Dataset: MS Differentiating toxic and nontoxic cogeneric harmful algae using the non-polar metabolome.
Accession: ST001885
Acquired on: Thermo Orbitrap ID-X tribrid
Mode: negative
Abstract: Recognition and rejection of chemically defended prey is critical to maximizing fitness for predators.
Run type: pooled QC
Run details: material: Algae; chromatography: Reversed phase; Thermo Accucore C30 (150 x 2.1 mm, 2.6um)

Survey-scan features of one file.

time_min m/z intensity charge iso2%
6.95 1236.873 7.8e5 1 35
6.97 884.720 8.3e5 1 17
7.01 1766.444 8.8e6 1 -
7.01 1765.444 4.8e6 - -
7.01 1066.807 9.5e5 1 25
7.04 1053.762 4.3e6 1 27
7.06 1079.778 3.9e6 1 25
7.07 1205.825 1.6e6 1 41
7.08 1839.462 3.8e6 1 -
7.08 1054.807 5.8e5 1 26
7.08 1080.822 1.2e6 1 27
7.08 1031.745 9.5e5 1 22
7.09 831.636 6.5e5 1 15
7.15 1913.481 3.4e6 1 -
7.16 1094.838 9.4e5 1 28
7.22 1987.499 1.9e6 1 -
7.30 1094.838 6.1e5 1 28
7.33 1383.928 6.7e5 1 47
7.46 1547.998 2.1e6 1 52
7.48 1385.943 5.0e6 1 46
7.71 1413.975 1.3e6 1 45
8.54 248.961 9.1e5 - -
8.87 299.099 6.4e5 1 -
11.75 588.897 1.6e6 1 -
11.75 724.872 1.4e6 1 4
11.75 520.911 1.4e6 - -
11.75 792.860 1.3e6 1 -
11.75 384.935 1.1e6 1 -
11.76 656.885 1.4e6 1 3
11.76 452.923 1.3e6 1 3
11.76 860.848 8.4e5 - -
11.76 928.835 6.7e5 1 -
11.76 248.961 9.3e5 1 -
11.77 316.948 9.4e5 - -
11.83 158.975 6.3e5 1 4
11.96 197.808 2.2e6 - -
11.96 195.811 1.7e6 - -
11.96 162.839 9.4e5 1 34
11.96 160.842 9.4e5 - -
